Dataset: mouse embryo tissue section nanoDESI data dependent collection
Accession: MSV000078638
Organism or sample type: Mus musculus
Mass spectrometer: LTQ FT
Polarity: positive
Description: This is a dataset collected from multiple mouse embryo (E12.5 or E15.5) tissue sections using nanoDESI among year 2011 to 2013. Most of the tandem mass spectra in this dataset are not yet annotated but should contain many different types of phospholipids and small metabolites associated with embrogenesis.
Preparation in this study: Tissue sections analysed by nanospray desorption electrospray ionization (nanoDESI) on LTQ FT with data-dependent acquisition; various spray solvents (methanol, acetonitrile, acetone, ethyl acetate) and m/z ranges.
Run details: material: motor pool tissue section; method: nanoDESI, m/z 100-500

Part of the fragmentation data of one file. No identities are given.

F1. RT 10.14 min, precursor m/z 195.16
69.0983, int 24
79.0312, int 33
112.8663, int 999
114.1539, int 24
120.9567, int 95
123.0559, int 43
134.0338, int 28
134.9166, int 120
135.9312, int 106
136.9622, int 107
138.9846, int 25
148.9914, int 56
151.9510, int 118
163.0373, int 294
165.0237, int 39
176.0453, int 50
176.9565, int 238
178.0720, int 99

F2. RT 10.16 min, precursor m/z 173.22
91.0635, int 66
104.9609, int 264
112.0364, int 100
114.9027, int 184
137.0879, int 27
140.1836, int 23
141.1237, int 29
144.0976, int 25
152.0565, int 27
153.9637, int 999
155.0319, int 312
156.1979, int 25

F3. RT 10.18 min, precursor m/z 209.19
72.0947, int 37
83.0612, int 29
96.8888, int 159
111.0309, int 41
112.9032, int 82
120.1060, int 87
121.0749, int 33
122.1430, int 31
123.0669, int 58
125.0567, int 54
134.0102, int 39
139.1163, int 69
140.1567, int 33
148.0967, int 38
148.9655, int 175
149.9682, int 411
150.9677, int 442
152.1990, int 40
163.0656, int 119
164.9715, int 102
165.9263, int 249
176.1097, int 34
177.0223, int 654
179.0243, int 31
189.9584, int 999
191.0260, int 525
191.9912, int 173
192.8618, int 65

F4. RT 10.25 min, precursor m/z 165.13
82.9118, int 122
104.0187, int 22
105.0013, int 77
119.9470, int 442
120.9405, int 999
122.0887, int 35
146.9745, int 52
152.9496, int 134

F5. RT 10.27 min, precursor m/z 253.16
112.8557, int 591
129.1538, int 74
134.0900, int 95
135.9637, int 352
164.0748, int 110
164.9745, int 171
169.9641, int 999
175.9977, int 89
177.9524, int 95
179.0687, int 264
180.0876, int 87
184.1669, int 112
185.9953, int 121
192.0023, int 380
192.9957, int 511
194.0960, int 899
195.1071, int 208
196.0086, int 100
206.0957, int 88
208.0316, int 135
211.1859, int 79
214.0794, int 82
216.0042, int 873
220.0909, int 203
221.1216, int 85
222.2332, int 66
234.1192, int 345
235.0582, int 133

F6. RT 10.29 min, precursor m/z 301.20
120.9459, int 350
136.9919, int 102
150.0782, int 72
150.9386, int 398
154.1112, int 120
166.9008, int 72
170.0353, int 92
181.0331, int 343
186.0289, int 136
203.0741, int 101
211.0401, int 82
211.9827, int 147
213.0503, int 173
218.9395, int 999
225.9572, int 106
227.0278, int 78
233.0405, int 157
240.0822, int 342
240.9943, int 750
241.9392, int 134
242.9795, int 187
245.0968, int 184
255.0804, int 387
265.0646, int 74
269.2191, int 149
272.1843, int 145
282.1628, int 93
283.0578, int 226

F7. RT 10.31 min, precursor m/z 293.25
113.0111, int 430
118.0896, int 169
150.1320, int 117
151.9761, int 352
159.0781, int 167
160.0811, int 149
165.9252, int 699
166.9880, int 236
176.0781, int 195
180.0283, int 223
180.8525, int 592
191.1352, int 163
196.8932, int 154
205.1799, int 138
209.9863, int 183
218.8853, int 385
223.9165, int 652
230.9747, int 545
231.9807, int 215
233.1976, int 162
233.9830, int 185
235.0837, int 999
247.1457, int 165
255.9622, int 128
260.1026, int 317
261.1828, int 165
274.1665, int 344
275.2008, int 511

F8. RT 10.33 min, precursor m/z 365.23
196.9572, int 184
201.9250, int 469
202.9892, int 215
218.0231, int 199
218.8199, int 223
224.0459, int 147
243.2400, int 252
276.1726, int 159
277.0590, int 364
282.0366, int 417
287.9609, int 155
289.9509, int 248
293.2149, int 119
303.0676, int 135
303.9231, int 999
304.9432, int 966
306.1165, int 599
307.2089, int 838
319.1013, int 209
320.2138, int 382
321.2288, int 225
327.9615, int 395
332.2060, int 132
333.1872, int 380
334.2353, int 163
346.1092, int 513
347.1498, int 870
347.9313, int 314

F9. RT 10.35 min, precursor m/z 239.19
96.9134, int 38
99.0046, int 35
110.9773, int 37
112.8392, int 92
123.0816, int 42
125.0471, int 27
139.0897, int 41
141.1483, int 29
151.0726, int 28
165.0855, int 32
165.9955, int 47
167.1268, int 48
169.0733, int 63
170.0310, int 185
177.0235, int 300
178.0826, int 66
179.0420, int 63
180.0089, int 296
180.9079, int 657
182.0860, int 52
193.0338, int 45
195.1296, int 108
196.7976, int 232
206.1003, int 45
207.0818, int 152
220.0658, int 98
221.1184, int 211
221.8341, int 999

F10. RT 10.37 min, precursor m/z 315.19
134.9706, int 315
149.9030, int 237
150.9099, int 993
181.0208, int 234
182.0259, int 191
185.9351, int 345
196.9297, int 597
201.9559, int 892
202.8837, int 266
223.9979, int 537
226.9423, int 293
229.9975, int 184
231.9460, int 337
232.8971, int 630
239.9072, int 720
245.9389, int 509
246.7828, int 445
255.0335, int 999
255.9538, int 372
257.0324, int 336
259.0392, int 709
269.1214, int 174
270.0103, int 300
271.1422, int 229
278.9109, int 173
283.0891, int 218
296.0690, int 234
297.1365, int 429

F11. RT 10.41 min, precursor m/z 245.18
81.0167, int 31
140.9688, int 52
155.1670, int 38
156.0703, int 34
157.0952, int 22
173.0502, int 102
176.0715, int 69
183.9333, int 21
184.8604, int 841
185.8950, int 999
186.9299, int 98
188.0136, int 67
201.1563, int 46
207.9440, int 173
211.9905, int 48
213.0329, int 42
226.1084, int 83
227.1318, int 36
228.2504, int 39

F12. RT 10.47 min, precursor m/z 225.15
84.0169, int 151
91.0271, int 32
97.0024, int 73
98.9919, int 50
111.0239, int 21
112.8453, int 311
134.9948, int 31
141.0900, int 314
150.0901, int 52
153.1368, int 97
155.0804, int 64
162.0529, int 40
164.0629, int 57
164.9134, int 263
165.9170, int 420
167.0685, int 75
178.1265, int 24
179.1902, int 20
180.0281, int 20
180.9738, int 105
191.0702, int 24
192.1025, int 226
193.0486, int 183
205.9073, int 999
207.0358, int 563
208.0303, int 109

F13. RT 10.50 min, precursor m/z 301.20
120.9306, int 400
126.8620, int 102
136.9547, int 134
150.9288, int 513
154.0695, int 105
166.0406, int 104
167.0308, int 134
180.9252, int 434
185.9219, int 124
197.0668, int 145
201.8901, int 100
211.1237, int 97
212.1439, int 98
213.0789, int 120
218.9319, int 999
231.9408, int 100
232.9426, int 271
240.0623, int 279
240.9579, int 949
241.9763, int 156
242.9336, int 236
245.1468, int 311
255.0228, int 353
265.1519, int 98
269.2332, int 216
272.1115, int 146
282.2185, int 114
282.9163, int 307

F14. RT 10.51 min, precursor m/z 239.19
96.9785, int 51
98.8995, int 44
111.0200, int 59
112.9463, int 92
122.9434, int 63
125.0213, int 39
150.0778, int 45
164.9966, int 35
166.0012, int 107
167.1952, int 38
169.2093, int 84
170.0759, int 208
176.9696, int 347
177.9476, int 59
179.0768, int 73
180.0145, int 386
180.8812, int 823
182.0281, int 74
192.0123, int 43
193.0690, int 57
194.1523, int 36
195.0965, int 90
196.8038, int 218
206.1768, int 87
207.0713, int 215
220.0290, int 163
221.1161, int 245
221.8707, int 999

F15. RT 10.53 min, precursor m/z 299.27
104.0980, int 63
113.0388, int 63
135.0027, int 132
158.1957, int 94
165.0023, int 64
165.9829, int 108
166.9587, int 88
181.0429, int 95
182.0661, int 58
186.1187, int 362
207.9949, int 92
211.0486, int 864
212.1390, int 78
215.9581, int 64
217.0365, int 156
223.9173, int 142
224.9938, int 405
229.9823, int 106
238.9997, int 150
239.9438, int 373
241.0034, int 69
243.0685, int 73
253.1048, int 69
263.0539, int 78
267.1408, int 92
271.0227, int 999
272.0687, int 83
281.0987, int 112

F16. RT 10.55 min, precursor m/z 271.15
112.9222, int 373
114.9490, int 490
150.1210, int 88
150.9756, int 86
151.9520, int 116
158.1310, int 428
164.9289, int 244
180.9047, int 511
182.1498, int 85
188.0047, int 212
188.9927, int 192
193.9505, int 118
195.9938, int 188
196.9578, int 428
201.9777, int 641
203.0239, int 359
210.0303, int 88
211.0751, int 269
212.8077, int 999
214.1524, int 88
224.0313, int 81
225.1041, int 326
226.2470, int 189
231.8633, int 143
234.0455, int 177
238.1870, int 87
252.0517, int 189
253.0858, int 233

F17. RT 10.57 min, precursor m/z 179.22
63.0144, int 351
79.0488, int 58
82.0137, int 143
84.0103, int 135
96.9889, int 57
101.0417, int 153
106.9535, int 40
114.0998, int 148
118.0758, int 41
119.0283, int 39
119.9242, int 351
121.1170, int 88
122.0526, int 48
123.0881, int 35
132.0555, int 73
132.9536, int 214
134.0574, int 190
134.9833, int 84
136.0503, int 517
137.0837, int 151
146.9957, int 102
160.0746, int 171
161.0598, int 999
162.0754, int 196

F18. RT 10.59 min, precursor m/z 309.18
114.9197, int 110
165.9932, int 228
166.9138, int 227
177.0275, int 96
179.9664, int 95
181.0242, int 188
182.0690, int 152
188.0316, int 227
192.0567, int 229
193.0961, int 137
195.1160, int 94
196.8370, int 327
207.0430, int 117
221.0547, int 455
226.0628, int 135
235.0543, int 155
237.0247, int 116
239.8565, int 252
248.0219, int 181
249.1426, int 253
250.1548, int 260
251.0642, int 725
262.9664, int 188
264.1483, int 86
276.1078, int 142
277.1354, int 999
290.0449, int 412
291.1901, int 369

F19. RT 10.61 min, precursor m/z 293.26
112.9094, int 357
151.0278, int 111
151.9879, int 144
160.0902, int 134
166.0466, int 391
167.0319, int 157
175.1073, int 113
176.1803, int 148
180.0015, int 186
180.9295, int 400
191.1465, int 110
196.9377, int 128
210.0412, int 97
218.9219, int 340
223.8799, int 493
231.0004, int 368
231.9389, int 278
233.2175, int 133
234.0684, int 136
235.0131, int 999
235.9642, int 107
247.1274, int 167
248.1288, int 106
249.0918, int 116
260.1939, int 223
274.1836, int 263
275.1234, int 402
276.0955, int 113

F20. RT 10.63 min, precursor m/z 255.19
112.8835, int 405
114.8374, int 148
123.1178, int 68
129.1659, int 160
135.9113, int 72
164.9991, int 108
179.1268, int 163
180.0903, int 720
181.0919, int 75
182.1064, int 46
183.1331, int 94
185.8893, int 528
186.9870, int 87
191.1570, int 49
192.9693, int 305
193.9886, int 101
194.9738, int 448
196.0534, int 206
196.8262, int 999
208.0098, int 83
211.0306, int 151
213.0637, int 158
215.9333, int 105
222.0836, int 130
223.1733, int 70
236.0202, int 195
237.0539, int 180
237.9710, int 214

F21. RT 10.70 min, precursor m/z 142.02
68.9870, int 245
70.0528, int 121
74.0741, int 130
75.0581, int 407
80.9358, int 287
83.0069, int 163
85.1174, int 31
95.1244, int 24
96.0498, int 247
97.0444, int 742
98.0980, int 293
109.0845, int 21
110.0834, int 142
113.1119, int 25
114.1520, int 20
123.0216, int 112
123.9844, int 999
124.9905, int 735

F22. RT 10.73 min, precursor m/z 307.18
112.8875, int 132
114.9545, int 169
166.0553, int 327
166.9975, int 340
173.9896, int 647
175.0765, int 305
180.0478, int 150
181.0032, int 103
185.9332, int 999
193.1448, int 90
194.0766, int 124
208.1169, int 100
219.1715, int 124
224.0009, int 402
229.9823, int 153
231.9190, int 249
235.0132, int 100
244.8602, int 366
245.8856, int 238
246.9626, int 229
248.0079, int 272
249.0715, int 890
260.9732, int 222
270.8255, int 144
274.0195, int 96
275.1118, int 511
287.9140, int 973
289.0929, int 402

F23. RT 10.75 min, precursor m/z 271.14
135.0126, int 82
152.0594, int 110
154.0218, int 70
158.1716, int 272
164.9508, int 211
170.1851, int 69
180.9853, int 445
187.9515, int 143
188.8306, int 130
194.1113, int 87
195.9652, int 233
196.9436, int 343
201.9158, int 516
202.9719, int 311
210.1518, int 170
211.0656, int 349
212.7751, int 999
214.0554, int 108
223.9501, int 110
225.0255, int 374
226.1559, int 109
232.0178, int 127
234.0171, int 70
235.1626, int 70
238.1475, int 121
239.1720, int 64
252.2400, int 163
253.1298, int 156

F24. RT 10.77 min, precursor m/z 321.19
112.8949, int 87
150.0305, int 87
151.0185, int 106
191.9900, int 92
193.0432, int 194
201.9328, int 491
203.9930, int 158
207.9593, int 146
219.0374, int 107
232.1670, int 104
233.1898, int 202
244.9467, int 87
245.9230, int 389
246.9824, int 145
252.9306, int 100
260.9743, int 507
262.0559, int 247
263.1230, int 999
275.1934, int 215
276.1140, int 200
277.1905, int 88
278.0656, int 95
283.9992, int 97
288.2155, int 211
289.0561, int 221
302.0994, int 205
303.0988, int 739
304.0663, int 172

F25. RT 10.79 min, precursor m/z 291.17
112.8421, int 256
150.0691, int 305
150.9955, int 222
159.1173, int 392
164.9763, int 103
166.0063, int 87
170.0570, int 538
180.9106, int 231
190.0364, int 119
193.0518, int 98
196.9137, int 250
203.1697, int 246
208.0739, int 289
216.0343, int 171
219.0912, int 184
223.0089, int 163
224.0646, int 90
229.9140, int 686
230.9526, int 379
231.9647, int 931
233.1224, int 376
242.2629, int 109
247.2769, int 101
259.2104, int 244
261.2227, int 118
271.8940, int 999
273.1785, int 225
274.1446, int 97

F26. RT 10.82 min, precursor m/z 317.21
137.0008, int 60
152.0844, int 54
165.9165, int 99
166.9917, int 210
170.0145, int 427
176.0606, int 63
182.0404, int 83
185.9285, int 125
196.8857, int 138
201.9183, int 174
204.0026, int 71
218.9696, int 103
235.0144, int 53
239.9772, int 70
241.9160, int 55
247.9935, int 53
248.9984, int 93
256.0143, int 84
257.0467, int 79
258.0187, int 55
259.0142, int 125
270.9983, int 61
273.1064, int 95
274.0568, int 999
288.0900, int 101
298.1905, int 83
298.9790, int 244
303.0980, int 140

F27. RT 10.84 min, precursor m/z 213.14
96.9623, int 370
112.9270, int 122
114.8462, int 590
122.0760, int 74
123.0446, int 86
124.1022, int 53
125.1132, int 57
130.1430, int 80
136.0415, int 166
138.0490, int 48
139.0157, int 84
140.1500, int 54
141.1525, int 490
149.0414, int 49
152.1181, int 144
153.1168, int 229
154.0124, int 143
155.0320, int 60
166.0643, int 127
167.1028, int 70
168.1421, int 74
169.0506, int 46
176.1401, int 433
180.0543, int 335
181.1439, int 207
194.1094, int 265
195.1203, int 999
196.0809, int 356

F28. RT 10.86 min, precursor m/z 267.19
112.9953, int 200
114.9449, int 194
129.1378, int 97
134.0047, int 631
135.0423, int 100
138.0701, int 164
150.0218, int 253
151.0484, int 188
179.0351, int 103
184.1757, int 166
191.1663, int 85
192.0530, int 388
193.1535, int 278
195.1163, int 80
198.9369, int 86
206.2379, int 173
207.0026, int 230
208.0070, int 999
209.0573, int 634
212.2010, int 145
220.0883, int 69
221.0142, int 85
223.1780, int 74
230.0339, int 260
234.1253, int 337
235.1822, int 107
248.1835, int 271
249.1968, int 274

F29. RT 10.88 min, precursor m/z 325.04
177.1205, int 409
180.9585, int 278
182.0160, int 252
186.0639, int 300
191.9446, int 382
193.0868, int 483
196.9604, int 506
203.9382, int 490
207.0405, int 260
208.0011, int 675
209.0529, int 257
212.9471, int 254
237.1950, int 289
250.2120, int 227
251.1988, int 276
253.1124, int 210
255.9993, int 420
262.9591, int 212
265.0831, int 623
266.0469, int 732
267.1107, int 820
278.0906, int 216
278.8993, int 337
280.1170, int 280
292.1008, int 325
293.0883, int 999
305.9790, int 941
307.1479, int 859

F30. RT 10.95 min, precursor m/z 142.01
69.0167, int 219
74.0564, int 151
75.0515, int 535
80.9326, int 290
82.8730, int 219
85.0857, int 21
95.0665, int 26
96.0171, int 261
97.0247, int 879
98.0584, int 268
109.0588, int 27
110.1152, int 101
115.0867, int 21
123.0162, int 76
123.9865, int 999
124.9820, int 810
130.0590, int 241

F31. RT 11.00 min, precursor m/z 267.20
112.9607, int 135
114.9187, int 94
134.0563, int 352
135.0572, int 97
149.9673, int 437
151.0485, int 202
165.0158, int 104
170.0530, int 117
176.1310, int 130
178.1588, int 95
179.1460, int 179
184.0361, int 543
192.0551, int 571
193.0246, int 482
198.9867, int 125
206.1316, int 143
207.1050, int 416
207.9654, int 999
208.9948, int 970
212.1136, int 147
220.2146, int 116
221.1466, int 120
222.1443, int 152
230.0370, int 329
234.0384, int 497
235.1235, int 171
248.0846, int 225
249.1620, int 312

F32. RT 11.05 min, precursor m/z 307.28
112.9305, int 143
165.9111, int 207
166.9786, int 395
173.9967, int 554
174.9587, int 478
180.0042, int 111
180.9844, int 145
185.9218, int 681
188.0853, int 111
216.0043, int 152
219.2337, int 224
224.0224, int 308
232.0337, int 138
233.0483, int 98
234.8876, int 160
238.9700, int 138
244.8893, int 346
246.0226, int 169
247.1218, int 298
248.1150, int 198
249.1106, int 886
260.9225, int 376
263.2682, int 97
270.7892, int 219
274.1855, int 133
275.1760, int 272
287.9724, int 999
289.0528, int 527

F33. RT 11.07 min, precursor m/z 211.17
72.0730, int 82
83.0146, int 38
95.0009, int 57
97.0288, int 28
99.0165, int 50
123.0774, int 139
125.0710, int 38
127.1349, int 36
134.9719, int 30
136.1075, int 34
136.8884, int 203
139.0230, int 125
145.9650, int 91
148.8680, int 28
149.9533, int 281
150.9357, int 191
152.0796, int 182
152.9100, int 199
164.0398, int 48
165.0506, int 129
166.1630, int 32
167.0514, int 41
167.9984, int 47
178.0266, int 171
179.0257, int 279
191.9545, int 150
193.0535, int 999
194.0322, int 137

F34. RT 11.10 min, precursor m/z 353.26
167.0534, int 131
181.0097, int 147
197.0202, int 120
202.0231, int 141
206.0532, int 478
207.0754, int 242
208.0775, int 131
223.1078, int 205
235.0318, int 180
237.1823, int 129
262.9764, int 116
265.1733, int 286
270.9182, int 168
275.2060, int 109
277.0093, int 246
278.0416, int 107
279.0141, int 338
285.0667, int 217
292.1206, int 127
293.0596, int 761
294.1467, int 196
295.0796, int 999
309.1528, int 160
317.1205, int 276
320.1709, int 173
321.1011, int 484
334.0029, int 584
335.1385, int 910

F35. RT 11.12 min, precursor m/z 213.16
96.9027, int 387
98.9687, int 83
112.9693, int 172
114.8460, int 600
123.0697, int 105
125.0568, int 103
127.1282, int 225
136.0270, int 224
138.0005, int 82
138.9958, int 175
141.1297, int 260
143.1104, int 198
149.1134, int 117
152.0647, int 204
153.0759, int 437
154.0067, int 173
155.0916, int 174
166.0496, int 158
167.1268, int 133
168.0213, int 119
169.0686, int 94
176.0382, int 648
177.2178, int 121
180.1041, int 262
181.1716, int 277
194.0876, int 377
195.0309, int 999
196.1460, int 465

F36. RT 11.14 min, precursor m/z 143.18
70.0244, int 40
82.9739, int 211
96.1216, int 29
97.9826, int 102
110.9690, int 42
124.0008, int 357
124.9384, int 999
126.1071, int 25

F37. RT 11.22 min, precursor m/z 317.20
167.0477, int 29
169.9406, int 145
185.9368, int 31
196.8872, int 21
201.7701, int 31
258.9048, int 27
274.1190, int 999
288.1119, int 69
290.1493, int 30
299.0188, int 48
302.1175, int 43
303.1400, int 114

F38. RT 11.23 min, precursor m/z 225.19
95.0382, int 22
96.9399, int 21
99.0147, int 20
111.0299, int 24
134.9855, int 22
150.0999, int 36
153.1446, int 21
164.0055, int 35
164.9964, int 194
165.9386, int 297
167.1102, int 54
179.0780, int 37
180.9532, int 68
191.1387, int 21
192.0535, int 165
193.1423, int 90
205.9086, int 999
207.0109, int 509
208.0083, int 116

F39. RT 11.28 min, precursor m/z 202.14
134.0458, int 20
140.8799, int 999
141.9462, int 277
142.8864, int 360
158.0941, int 20
158.9016, int 62
169.0664, int 35
183.9095, int 380

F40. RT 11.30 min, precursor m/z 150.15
81.0041, int 97
88.0667, int 46
104.0191, int 22
114.0685, int 45
119.9569, int 999
132.0625, int 682
132.9745, int 132

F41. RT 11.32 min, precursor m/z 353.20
181.1052, int 168
197.0618, int 100
206.0261, int 532
207.0823, int 193
209.0786, int 93
221.0769, int 76
222.9941, int 83
235.2196, int 155
237.0835, int 95
263.0900, int 101
265.2272, int 519
270.9543, int 87
275.0619, int 132
276.0210, int 106
277.0022, int 79
279.1047, int 169
293.0591, int 444
294.2012, int 262
295.1085, int 999
307.2734, int 81
309.1436, int 225
317.2555, int 143
320.2190, int 111
321.1642, int 467
323.2896, int 80
334.0556, int 397
335.1709, int 631
336.3482, int 73

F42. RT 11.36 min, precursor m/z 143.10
83.0074, int 99
97.1163, int 63
97.9295, int 262
110.0486, int 41
111.1131, int 63
123.9610, int 976
124.9627, int 999
126.0549, int 46
131.1163, int 23

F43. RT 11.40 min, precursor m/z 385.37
193.0602, int 50
197.0709, int 37
217.1054, int 98
222.0232, int 162
223.0328, int 43
253.1275, int 83
255.1550, int 38
260.0746, int 35
271.9872, int 81
273.0682, int 366
287.1071, int 999
288.1029, int 65
294.9896, int 35
297.1295, int 45
302.1318, int 64
311.1828, int 149
317.1339, int 34
325.1448, int 108
326.0586, int 103
327.1061, int 181
340.1627, int 57
341.0676, int 48
349.1556, int 87
352.3100, int 64
353.1208, int 102
366.0811, int 151
367.0743, int 236
368.0458, int 197

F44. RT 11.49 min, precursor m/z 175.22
60.0661, int 386
72.0858, int 57
105.0690, int 123
112.0239, int 28
114.1386, int 27
115.0312, int 36
116.0430, int 303
130.0380, int 400
130.9323, int 21
132.0980, int 21
134.0944, int 85
138.8350, int 85
156.1380, int 412
157.0730, int 999
158.0312, int 582

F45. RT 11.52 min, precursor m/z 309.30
165.9299, int 114
166.9655, int 250
169.0050, int 92
176.1319, int 99
177.0622, int 211
180.9143, int 103
188.1188, int 97
192.0479, int 83
192.9613, int 91
196.8396, int 255
207.1359, int 88
211.0199, int 104
221.0846, int 618
234.0195, int 87
235.0934, int 100
237.1949, int 112
239.9554, int 88
247.9995, int 98
249.0999, int 246
250.1663, int 171
251.0585, int 733
263.0547, int 178
264.1202, int 97
273.0126, int 113
276.1577, int 96
277.1252, int 999
290.1009, int 294
291.1775, int 459

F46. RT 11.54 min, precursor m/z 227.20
84.0265, int 164
96.1172, int 49
112.9682, int 40
114.8737, int 115
124.9981, int 38
139.0736, int 999
141.0665, int 153
143.0946, int 252
149.9499, int 85
151.0278, int 55
153.1617, int 44
155.0250, int 320
156.1548, int 36
157.1531, int 72
162.0354, int 51
163.1723, int 42
165.9304, int 135
168.0567, int 72
169.0001, int 202
169.9712, int 142
180.0293, int 47
182.1050, int 42
183.0681, int 44
194.1694, int 46
195.0457, int 147
207.9673, int 328
209.0579, int 209
209.9942, int 368

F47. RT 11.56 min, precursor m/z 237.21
96.8684, int 999
104.8994, int 103
109.0713, int 134
121.0457, int 163
123.0840, int 220
133.0547, int 218
137.0502, int 159
139.0106, int 192
154.0359, int 87
165.0033, int 108
168.0391, int 125
169.1062, int 225
170.1407, int 80
176.0750, int 131
176.9784, int 913
177.9732, int 243
179.0183, int 779
180.1859, int 100
191.1577, int 183
192.1259, int 146
193.0206, int 390
195.1282, int 182
200.0539, int 375
205.1355, int 209
208.1275, int 152
218.1481, int 249
219.0217, int 654
220.0215, int 103

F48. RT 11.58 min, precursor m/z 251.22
114.9217, int 103
122.9848, int 52
134.0834, int 149
135.0749, int 48
136.0183, int 111
152.0845, int 64
163.1892, int 84
165.1172, int 51
167.1017, int 47
168.0178, int 59
170.0476, int 119
176.0532, int 50
177.1648, int 65
182.0076, int 63
190.9914, int 216
192.0681, int 595
193.0194, int 999
194.1240, int 56
204.1440, int 85
205.1245, int 46
206.0551, int 76
207.1264, int 103
208.1875, int 68
214.0106, int 237
218.0812, int 142
232.1985, int 181
233.0821, int 264
234.1062, int 110

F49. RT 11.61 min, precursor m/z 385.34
212.9479, int 87
221.9885, int 92
230.0458, int 66
253.1530, int 82
255.0661, int 104
270.0486, int 70
271.1080, int 72
272.0252, int 99
272.9512, int 578
287.1116, int 999
288.0356, int 82
297.0732, int 67
301.9248, int 130
302.8098, int 74
311.1577, int 180
316.9650, int 134
324.0609, int 111
325.0854, int 250
326.0866, int 142
327.0668, int 266
328.0032, int 105
341.2342, int 65
349.0551, int 202
349.9763, int 100
353.1261, int 111
366.0095, int 368
367.0416, int 280
368.1347, int 186

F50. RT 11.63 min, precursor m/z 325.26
177.0242, int 314
178.0800, int 231
182.0310, int 210
186.0004, int 651
192.0724, int 280
193.1371, int 227
195.0859, int 251
197.0192, int 316
203.9667, int 229
207.0534, int 225
208.0463, int 311
209.1448, int 277
212.9695, int 264
213.9822, int 465
237.1224, int 330
242.0526, int 207
251.0456, int 364
253.0950, int 266
256.9581, int 221
263.9895, int 275
265.0194, int 532
266.0870, int 629
267.0253, int 999
278.8627, int 418
293.2052, int 759
306.0462, int 569
307.1743, int 799
308.0233, int 305

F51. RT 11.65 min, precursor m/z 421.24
146.9299, int 101
290.0074, int 65
293.2246, int 93
294.1190, int 80
295.0754, int 62
304.0595, int 66
321.1047, int 999
322.0911, int 158
333.2899, int 88
337.9109, int 82
338.9370, int 60
344.0147, int 65
344.9771, int 59
345.8836, int 81
346.9841, int 87
353.0807, int 60
360.0226, int 97
361.0880, int 400
362.1466, int 153
363.1402, int 392
375.1045, int 103
376.1855, int 62
377.2111, int 99
383.9910, int 82
389.2050, int 123
402.1516, int 151
403.2327, int 281
404.2317, int 82
